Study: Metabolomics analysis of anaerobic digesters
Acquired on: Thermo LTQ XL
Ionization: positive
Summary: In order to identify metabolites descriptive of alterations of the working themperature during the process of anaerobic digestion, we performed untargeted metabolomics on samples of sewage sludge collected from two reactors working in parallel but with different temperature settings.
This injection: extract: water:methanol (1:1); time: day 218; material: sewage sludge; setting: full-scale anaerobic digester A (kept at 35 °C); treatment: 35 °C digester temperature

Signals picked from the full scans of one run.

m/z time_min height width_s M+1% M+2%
64.015 3.25 2.5e5 6 - -
287.116 3.25 3.4e4 6 - -
330.336 3.25 1.4e4 92 - -
217.154 3.27 1.2e4 18 - -
520.188 3.27 1.0e4 19 - -
81.987 3.28 1.7e4 6 - -
327.201 3.28 1.0e4 17 - -
287.116 3.30 4.3e4 11 - -
272.100 3.31 3.2e4 43 22 -
179.972 3.31 1.3e4 4 - -
163.017 3.34 1.7e4 29 - -
292.052 3.34 7.8e3 31 - -
138.049 3.36 2.4e5 47 - -
69.044 3.36 1.8e5 7 - -
268.110 3.36 1.5e4 19 - -
137.043 3.37 5.1e4 11 - -
60.044 3.39 2.8e5 7 - -
88.075 3.39 2.8e5 11 - -
137.036 3.41 8.2e3 44 - -
59.060 3.42 1.7e5 9 - -
356.041 3.42 2.1e4 32 - -
203.139 3.42 1.3e4 46 - -
268.111 3.42 1.2e4 9 - -
136.999 3.42 1.1e4 70 - -
165.113 3.42 9.3e3 18 - -
64.015 3.44 2.1e5 6 - -
275.075 3.45 1.2e4 28 - -
60.044 3.47 2.7e5 8 - -
199.038 3.47 8.6e3 16 - -
253.093 3.48 3.5e5 45 - -
88.075 3.48 2.8e5 3 - -
235.082 3.48 1.0e4 16 - -
59.060 3.50 1.8e5 10 - -
140.081 3.50 9.7e3 41 - -
272.258 3.50 8.1e3 156 - -
213.054 3.51 1.0e4 15 - -
69.044 3.53 1.7e5 11 - -
88.075 3.54 3.0e5 10 - -
60.044 3.54 2.9e5 6 1 -
64.015 3.54 2.6e5 7 1 -
291.048 3.54 7.3e4 50 - -
235.082 3.54 1.1e4 24 - -
287.116 3.56 4.1e4 7 - -
388.147 3.56 2.9e4 43 - -
254.096 3.56 2.0e4 50 - -
505.178 3.56 2.0e4 35 26 -
713.068 3.56 1.0e4 15 - -
538.198 3.56 9.2e3 16 - -
268.098 3.56 8.9e3 8 - -
286.118 3.58 1.2e4 6 - -
81.987 3.59 2.2e4 26 - -
118.086 3.59 1.2e4 18 - -
137.057 3.59 8.9e3 16 - -
60.044 3.61 2.5e5 5 - -
81.044 3.61 8.7e3 14 - -
287.116 3.62 4.5e4 21 - -
198.922 3.62 7.8e3 23 - -
64.015 3.65 2.2e5 6 - -
79.989 3.68 3.7e5 5 - -
182.948 3.70 1.4e4 6 - -
394.352 3.70 1.1e4 14 - -
64.015 3.72 3.5e5 8 - -
59.060 3.72 2.0e5 7 - -
138.042 3.72 3.7e4 49 - -
359.068 3.72 1.0e4 8 - -
468.388 3.72 8.4e3 20 - -
99.055 3.72 7.9e3 6 - -
60.044 3.73 3.2e5 9 - -
96.921 3.73 8.7e3 28 - -
328.320 3.75 1.3e4 9 - -
377.145 3.76 3.4e4 46 - -
311.146 3.76 2.1e4 35 - -
124.086 3.76 1.9e4 12 - -
521.172 3.78 9.1e3 30 - -
88.075 3.79 2.9e5 5 - -
59.060 3.79 1.9e5 6 - -
81.987 3.81 1.7e4 10 - -
235.082 3.81 8.2e3 13 - -
225.054 3.82 5.7e4 124 - -
340.161 3.82 1.2e4 37 - -
344.227 3.84 4.9e4 53 - -
89.079 3.84 8.5e3 42 - -
99.055 3.85 1.1e4 54 - -
274.267 3.90 8.0e3 19 - -
59.060 3.92 1.9e5 7 - -
137.053 3.92 1.0e4 21 - -
345.231 3.92 9.7e3 36 - -
111.066 3.95 2.4e4 58 - -
64.015 3.96 3.4e5 6 - -
138.049 3.96 1.1e5 19 - -
126.066 3.96 2.6e4 14 - -
286.119 3.96 1.5e4 13 - -
558.436 3.96 7.9e3 23 - -
60.044 3.98 3.4e5 12 - -
287.116 3.99 4.4e4 6 - -
88.075 4.01 3.4e5 14 - -
124.086 4.01 1.3e4 33 - -
164.037 4.01 1.2e4 25 - -
286.107 4.02 9.4e3 18 - -
64.015 4.06 2.8e5 8 2 -
